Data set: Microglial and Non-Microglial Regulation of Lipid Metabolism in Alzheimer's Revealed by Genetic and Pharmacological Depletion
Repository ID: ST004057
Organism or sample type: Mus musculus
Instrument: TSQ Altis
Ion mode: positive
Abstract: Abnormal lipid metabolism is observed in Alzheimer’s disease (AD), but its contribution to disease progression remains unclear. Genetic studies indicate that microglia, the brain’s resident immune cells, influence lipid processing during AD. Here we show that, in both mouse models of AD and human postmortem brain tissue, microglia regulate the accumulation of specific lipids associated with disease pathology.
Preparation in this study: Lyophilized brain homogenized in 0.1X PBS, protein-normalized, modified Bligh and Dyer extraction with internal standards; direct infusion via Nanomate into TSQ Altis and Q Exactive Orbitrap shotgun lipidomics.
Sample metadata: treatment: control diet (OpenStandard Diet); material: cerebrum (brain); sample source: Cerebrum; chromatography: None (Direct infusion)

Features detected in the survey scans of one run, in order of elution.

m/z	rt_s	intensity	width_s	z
925.2	6	1.1e5	8	-
862.2	8	9.3e4	6	-
934.3	9	9.9e4	8	-
707.9	9	7.6e4	7	-
720.0	10	7.2e4	16	-
707.1	11	9.0e4	6	-
886.5	12	6.2e4	12	-
649.0	13	7.2e4	8	-
978.2	13	5.0e4	5	-
576.0	14	1.1e5	9	-
877.4	14	1.1e5	6	-
564.3	14	9.1e4	13	-
713.9	14	8.6e4	10	-
710.9	14	8.2e4	6	-
952.8	14	7.8e4	15	-
639.4	14	7.4e4	7	-
935.1	14	5.2e4	8	-
933.5	14	4.9e4	7	-
535.0	15	1.2e5	9	-
578.6	15	1.1e5	12	-
928.2	15	5.2e4	10	-
901.2	15	4.9e4	9	-
526.6	16	1.0e5	7	-
684.8	16	1.0e5	7	-
883.2	16	9.3e4	7	-
719.1	16	7.5e4	5	-
637.0	16	7.2e4	6	-
933.1	16	5.2e4	5	-
577.7	17	1.0e5	16	-
711.8	17	9.6e4	6	-
846.2	17	8.4e4	12	-
957.1	17	5.2e4	8	-
537.9	18	8.5e4	6	-
857.0	18	6.3e4	9	-
963.1	18	3.6e4	6	-
726.8	19	1.2e5	5	-
566.5	19	1.0e5	11	-
663.7	19	8.8e4	18	-
546.2	20	1.0e5	11	-
628.8	20	9.8e4	13	-
666.9	20	9.3e4	7	-
713.0	20	7.9e4	6	-
895.9	20	7.1e4	7	-
778.9	20	6.5e4	4	-
964.8	20	4.9e4	10	-
896.4	21	1.0e5	31	-
607.1	21	8.2e4	9	-
563.9	21	7.1e4	13	-
911.9	21	6.8e4	15	-
988.9	21	5.6e4	15	-
607.8	21	5.5e4	8	-
583.9	22	1.1e5	25	-
512.9	22	1.1e5	17	-
658.9	22	1.1e5	8	-
885.0	22	8.6e4	9	-
891.0	22	7.1e4	12	-
864.1	22	6.9e4	7	-
924.4	22	6.8e4	8	-
593.9	22	6.3e4	11	-
987.4	22	4.5e4	5	-
555.9	23	1.2e5	11	-
569.0	23	1.2e5	12	-
514.7	23	9.8e4	4	-
859.9	23	8.9e4	8	-
533.8	23	8.7e4	11	-
876.1	23	7.1e4	15	-
959.8	23	7.0e4	8	-
940.2	23	7.0e4	11	-
923.2	23	4.8e4	6	-
541.3	24	1.1e5	11	-
507.8	24	9.9e4	12	-
641.0	24	9.3e4	14	-
846.8	24	9.0e4	12	-
945.0	24	7.4e4	12	-
886.0	25	1.2e5	18	-
607.5	25	1.1e5	278	-
688.1	25	1.1e5	8	-
864.8	25	8.7e4	14	-
993.1	25	7.2e4	17	-
648.1	25	6.9e4	8	-
965.5	25	5.4e4	10	-
975.4	25	5.2e4	8	-
892.5	26	1.2e5	47	-
955.4	26	8.4e4	22	-
612.1	26	7.8e4	6	-
591.1	27	1.3e5	4	-
857.9	27	1.1e5	13	-
942.7	27	9.7e4	13	-
531.9	27	7.5e4	10	-
959.3	27	6.0e4	6	-
920.9	27	5.8e4	7	-
982.9	27	5.4e4	17	-
869.6	28	9.9e4	14	-
592.0	28	8.9e4	7	-
608.0	28	7.7e4	3	-
666.3	28	7.7e4	19	-
981.0	28	4.9e4	8	-
526.8	29	1.2e5	8	-
866.9	29	7.0e4	10	-
901.3	29	6.5e4	10	-
